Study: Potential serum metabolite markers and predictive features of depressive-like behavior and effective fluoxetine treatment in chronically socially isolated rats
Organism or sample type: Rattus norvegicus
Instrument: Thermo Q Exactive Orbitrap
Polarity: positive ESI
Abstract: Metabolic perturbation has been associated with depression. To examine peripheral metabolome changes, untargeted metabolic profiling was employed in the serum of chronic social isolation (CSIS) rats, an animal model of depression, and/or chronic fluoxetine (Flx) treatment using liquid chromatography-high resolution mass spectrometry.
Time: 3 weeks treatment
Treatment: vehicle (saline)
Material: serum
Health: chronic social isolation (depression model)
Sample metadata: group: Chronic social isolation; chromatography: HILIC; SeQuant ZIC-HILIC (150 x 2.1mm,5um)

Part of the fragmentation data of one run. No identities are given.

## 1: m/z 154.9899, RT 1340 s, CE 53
LARGE [25-100%]: 56.2771 60.8226 62.6952 72.2010 72.9374 111.6986 147.2595 152.9348

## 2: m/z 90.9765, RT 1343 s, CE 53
LARGE [25-100%]: 53.8890 64.1585 72.0168 73.0843

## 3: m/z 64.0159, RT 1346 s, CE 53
LARGE [25-100%]: 52.0929 52.3750 52.8269 57.0714 57.2639 57.3448 58.1856 58.3607 59.7511 62.3314

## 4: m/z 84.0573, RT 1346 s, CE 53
LARGE [25-100%]: 55.6645 56.0499 76.2073
MEDIUM [5-25%]: 64.4986 64.6604 73.6893

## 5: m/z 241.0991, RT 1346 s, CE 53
LARGE [25-100%]: 127.0129 128.0162
MEDIUM [5-25%]: 80.9104 107.9283 163.9540 173.2038 194.2355

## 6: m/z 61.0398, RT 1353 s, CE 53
LARGE [25-100%]: 61.0401
SMALL [0-5%]: 50.3627 57.3792

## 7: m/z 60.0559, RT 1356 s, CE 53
LARGE [25-100%]: 60.0561 60.0812
MEDIUM [5-25%]: 60.0449

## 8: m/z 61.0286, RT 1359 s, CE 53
LARGE [25-100%]: 61.0401
MEDIUM [5-25%]: 61.0288
SMALL [0-5%]: 61.0846

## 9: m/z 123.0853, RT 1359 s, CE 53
LARGE [25-100%]: 56.8656 57.7404 61.6518 63.4536 65.7761 77.1425 80.0497 95.2128 96.0447 97.0783

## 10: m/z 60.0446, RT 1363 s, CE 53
LARGE [25-100%]: 60.0561 60.0812
MEDIUM [5-25%]: 60.0448

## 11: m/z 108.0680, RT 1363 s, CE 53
LARGE [25-100%]: 54.8788 57.6548 60.4909 61.2397 71.9700 81.2643 82.8605 88.4192 99.4957

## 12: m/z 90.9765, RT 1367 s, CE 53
LARGE [25-100%]: 65.2772 73.0844

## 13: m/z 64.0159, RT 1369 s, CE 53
LARGE [25-100%]: 52.9656 58.6349

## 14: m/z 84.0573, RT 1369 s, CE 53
LARGE [25-100%]: 56.0499 66.9447

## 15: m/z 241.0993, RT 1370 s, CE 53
LARGE [25-100%]: 127.0127 128.0162
MEDIUM [5-25%]: 55.9295 58.9046 91.9519 99.9344 197.8884

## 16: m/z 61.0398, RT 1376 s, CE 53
LARGE [25-100%]: 61.0401
SMALL [0-5%]: 55.7622

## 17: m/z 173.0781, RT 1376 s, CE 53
LARGE [25-100%]: 63.0185 63.6688 69.2307 69.2814 80.6497 86.0966 138.3876 150.6200 161.0948 169.3000

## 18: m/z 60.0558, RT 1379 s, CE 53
LARGE [25-100%]: 60.0561 60.0812
MEDIUM [5-25%]: 60.0449

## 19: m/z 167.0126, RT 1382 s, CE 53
LARGE [25-100%]: 51.3215 56.9653 61.1130 64.1886 67.2273 84.9595 90.6921 125.2277

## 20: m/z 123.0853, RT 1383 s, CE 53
LARGE [25-100%]: 53.0699 80.0497 96.0447 96.0714

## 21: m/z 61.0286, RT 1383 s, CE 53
LARGE [25-100%]: 61.0288
MEDIUM [5-25%]: 56.2855 56.5403 58.8387

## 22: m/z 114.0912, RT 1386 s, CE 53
LARGE [25-100%]: 114.0916
MEDIUM [5-25%]: 58.9734

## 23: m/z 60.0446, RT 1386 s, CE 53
LARGE [25-100%]: 60.0561 60.0812
MEDIUM [5-25%]: 60.0448

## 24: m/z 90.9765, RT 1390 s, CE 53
LARGE [25-100%]: 50.5790 64.4887 66.2538 73.0844 74.7049 77.1207

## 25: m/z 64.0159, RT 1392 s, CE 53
LARGE [25-100%]: 50.7381 50.9649 52.1313 52.1718 52.3637 55.8584 58.2556 58.2595 59.9916 61.6345

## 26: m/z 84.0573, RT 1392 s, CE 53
LARGE [25-100%]: 56.0499

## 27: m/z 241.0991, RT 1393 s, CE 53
LARGE [25-100%]: 127.0127 128.0160 182.0642 241.1007
MEDIUM [5-25%]: 56.0372 72.9925 74.0786

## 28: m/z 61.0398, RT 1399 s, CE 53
LARGE [25-100%]: 61.0401
SMALL [0-5%]: 50.8310 53.5243

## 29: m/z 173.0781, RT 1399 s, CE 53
LARGE [25-100%]: 68.0444 86.0965 104.9677 134.1261 152.9653 173.0787

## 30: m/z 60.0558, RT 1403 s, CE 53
LARGE [25-100%]: 60.0561 60.0813
MEDIUM [5-25%]: 60.0449

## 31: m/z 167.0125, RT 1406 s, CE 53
LARGE [25-100%]: 54.1400 58.9372 59.8624 84.9602 90.0417

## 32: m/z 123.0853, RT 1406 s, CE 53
LARGE [25-100%]: 80.0498 94.1006 96.0448 97.0784

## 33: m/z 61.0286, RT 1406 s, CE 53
LARGE [25-100%]: 61.0401
MEDIUM [5-25%]: 61.0288
SMALL [0-5%]: 61.0847

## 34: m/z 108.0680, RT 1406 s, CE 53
LARGE [25-100%]: 63.0888 83.0484 87.0699

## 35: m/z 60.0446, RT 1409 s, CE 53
LARGE [25-100%]: 60.0561 60.0812
MEDIUM [5-25%]: 60.0449

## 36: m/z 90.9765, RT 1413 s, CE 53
LARGE [25-100%]: 51.5347 55.0432 59.8556 59.9454 62.1553 64.2933 66.6263 73.0844 80.3071

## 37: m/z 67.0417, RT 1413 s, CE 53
LARGE [25-100%]: 66.0343 67.0295

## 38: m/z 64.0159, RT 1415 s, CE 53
LARGE [25-100%]: 60.2840 64.0186

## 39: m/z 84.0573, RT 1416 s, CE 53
LARGE [25-100%]: 52.6757 54.2973 56.0500 59.4660 60.6376 63.4391 81.6603

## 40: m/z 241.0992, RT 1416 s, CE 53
LARGE [25-100%]: 127.0126 128.0162 241.1009
MEDIUM [5-25%]: 108.9542

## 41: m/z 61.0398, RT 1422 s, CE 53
LARGE [25-100%]: 61.0401
SMALL [0-5%]: 57.2991

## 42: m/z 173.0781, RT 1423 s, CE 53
LARGE [25-100%]: 62.0475 66.9337 86.0967 93.0039 119.0228 155.1183

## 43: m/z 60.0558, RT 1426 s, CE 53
LARGE [25-100%]: 60.0561
MEDIUM [5-25%]: 60.0448 60.0812

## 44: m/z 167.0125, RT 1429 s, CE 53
LARGE [25-100%]: 56.9649 84.9600 103.0825 122.0003

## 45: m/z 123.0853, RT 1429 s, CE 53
LARGE [25-100%]: 80.0499 96.0446 96.0736 105.0924 109.0527

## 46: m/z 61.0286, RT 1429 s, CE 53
LARGE [25-100%]: 61.0288
MEDIUM [5-25%]: 50.8852 51.8071

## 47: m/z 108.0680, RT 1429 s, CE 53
LARGE [25-100%]: 56.3636 58.9166 62.6950 62.7113 67.8706 67.9779 85.0437 88.7074

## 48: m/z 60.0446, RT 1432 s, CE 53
LARGE [25-100%]: 60.0561 60.0812
MEDIUM [5-25%]: 60.0448

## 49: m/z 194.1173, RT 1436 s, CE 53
LARGE [25-100%]: 79.0545 95.0494 107.0497 135.0446 194.1184
MEDIUM [5-25%]: 58.0657 94.9260

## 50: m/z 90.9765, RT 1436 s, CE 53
LARGE [25-100%]: 57.2823 59.6072 60.0431 61.2322 61.3970 68.4483 73.0845 86.1659

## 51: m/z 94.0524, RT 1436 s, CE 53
LARGE [25-100%]: 63.2204 74.3134 79.8839 84.1754 84.4321 85.9273

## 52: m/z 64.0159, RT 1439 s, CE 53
LARGE [25-100%]: 51.4367 52.8877 64.0186

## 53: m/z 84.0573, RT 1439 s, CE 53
LARGE [25-100%]: 56.0499 59.9859

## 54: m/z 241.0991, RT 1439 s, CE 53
LARGE [25-100%]: 105.1259 127.0130 128.0159 172.0486 241.1010
MEDIUM [5-25%]: 66.8958

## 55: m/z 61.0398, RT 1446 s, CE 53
LARGE [25-100%]: 61.0401
SMALL [0-5%]: 52.8778

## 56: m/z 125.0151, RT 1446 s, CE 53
LARGE [25-100%]: 69.0452 125.0155

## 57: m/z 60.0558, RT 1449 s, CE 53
LARGE [25-100%]: 60.0561 60.0812
MEDIUM [5-25%]: 60.0449

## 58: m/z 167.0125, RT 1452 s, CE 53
LARGE [25-100%]: 51.3349 56.8600 64.7781 67.1305 69.9524 82.1735 84.9598 134.1876

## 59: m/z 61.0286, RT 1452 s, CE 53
LARGE [25-100%]: 61.0289
MEDIUM [5-25%]: 56.8831

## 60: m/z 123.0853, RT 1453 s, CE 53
LARGE [25-100%]: 52.8115 57.2884 62.6950 76.4359 78.0343 80.0497 85.1727 87.8390 96.0447 103.1768
